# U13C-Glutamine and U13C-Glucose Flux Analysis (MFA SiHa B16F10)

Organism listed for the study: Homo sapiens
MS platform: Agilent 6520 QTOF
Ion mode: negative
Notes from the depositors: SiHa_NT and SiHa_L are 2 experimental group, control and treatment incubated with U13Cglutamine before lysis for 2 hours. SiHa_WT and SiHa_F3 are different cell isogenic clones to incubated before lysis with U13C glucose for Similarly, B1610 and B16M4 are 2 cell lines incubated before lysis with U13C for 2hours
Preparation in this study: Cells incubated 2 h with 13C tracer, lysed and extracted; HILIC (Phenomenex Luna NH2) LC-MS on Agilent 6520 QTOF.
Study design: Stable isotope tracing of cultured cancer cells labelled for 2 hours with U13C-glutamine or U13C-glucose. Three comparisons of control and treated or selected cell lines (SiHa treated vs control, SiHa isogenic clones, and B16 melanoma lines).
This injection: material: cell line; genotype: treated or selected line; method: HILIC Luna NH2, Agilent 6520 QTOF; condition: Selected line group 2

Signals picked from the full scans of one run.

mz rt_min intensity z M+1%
379.956 13.76 2.7e3 - -
253.032 13.76 1.6e3 - -
279.009 13.76 1.2e3 - -
468.017 13.76 1.1e3 - -
314.989 13.76 1.1e3 - -
363.057 13.77 2.9e3 - -
274.997 13.77 1.8e3 - -
382.967 13.77 1.4e3 - -
316.994 13.77 1.3e3 - -
212.033 13.79 1.4e3 - -
209.025 13.79 1.1e3 - -
381.963 13.81 1.9e3 - -
157.123 13.81 1.3e3 - -
485.919 13.82 1.2e3 1 36
257.045 13.84 1.5e3 - -
164.966 13.87 1.9e3 - -
208.068 13.87 1.8e3 - -
263.070 13.87 1.5e3 - -
263.005 13.87 1.4e3 - -
405.157 13.89 2.9e3 1 24
232.061 13.89 1.5e3 - -
185.091 13.91 1.8e3 - -
255.026 13.91 1.5e3 - -
249.031 13.91 1.1e3 - -
247.049 13.92 2.2e3 - -
158.950 13.92 1.6e3 - -
263.066 13.92 1.5e3 - -
462.991 13.92 1.1e3 - -
180.952 13.92 1.0e3 - -
261.127 13.92 1.0e3 - -
285.046 13.94 1.7e3 - -
357.027 13.94 1.7e3 - -
275.106 13.94 1.6e3 - -
258.924 13.94 1.6e3 - -
134.041 13.94 1.3e3 - -
729.087 13.94 1.2e3 - -
304.169 13.94 1.1e3 - -
177.040 13.96 2.3e3 - -
230.928 13.96 2.2e3 - -
271.098 13.96 2.1e3 - -
549.084 13.96 1.4e3 - -
277.008 13.96 1.4e3 - -
544.069 13.96 1.3e3 - -
222.929 13.96 1.2e3 - -
432.262 13.96 1.1e3 - -
233.048 13.97 2.4e3 - -
672.135 13.97 2.1e3 1 26
162.961 13.97 1.8e3 - -
542.058 13.97 1.1e3 - -
235.182 13.97 1.1e3 - -
706.057 13.97 1.0e3 - -
550.088 13.99 3.2e3 1 17
562.035 13.99 2.7e3 1 33
400.867 13.99 2.3e3 - -
572.069 13.99 2.0e3 - -
181.006 13.99 1.5e3 - -
251.065 13.99 1.5e3 - -
202.055 13.99 1.3e3 - -
250.074 13.99 1.1e3 - -
689.100 14.01 1.6e3 1 31
983.001 14.01 1.4e3 - -
180.955 14.01 1.1e3 - -
146.099 14.02 1.5e3 - -
255.236 14.02 1.3e3 - -
668.121 14.02 1.3e3 1 68
662.101 14.04 2.2e3 - -
221.062 14.06 2.8e3 - -
178.982 14.06 1.1e3 - -
400.870 14.07 2.5e3 - -
285.098 14.09 1.9e3 - -
243.045 14.09 1.9e3 - -
192.070 14.09 1.6e3 - -
336.903 14.11 1.6e3 - -
238.904 14.11 1.3e3 - -
285.049 14.12 2.1e3 - -
291.098 14.12 1.6e3 - -
318.149 14.12 1.2e3 - -
705.993 14.14 1.5e3 - -
211.077 14.14 1.4e3 - -
198.912 14.16 1.7e3 - -
164.971 14.17 2.3e3 - -
289.065 14.17 1.9e3 - -
232.064 14.17 1.1e3 - -
124.964 14.19 1.9e3 - -
204.914 14.19 1.7e3 - -
270.938 14.19 1.6e3 - -
473.288 14.21 1.1e3 - -
357.031 14.22 1.1e3 - -
176.930 14.26 2.9e3 - -
177.037 14.26 2.5e3 - -
158.949 14.26 1.6e3 - -
255.023 14.26 1.5e3 - -
198.964 14.27 3.1e3 - -
270.932 14.27 1.3e3 - -
234.925 14.29 1.8e3 - -
256.915 14.31 1.3e3 - -
336.900 14.32 1.6e3 - -
164.967 14.32 1.6e3 - -
216.922 14.34 2.2e3 - -
473.289 14.34 1.5e3 - -
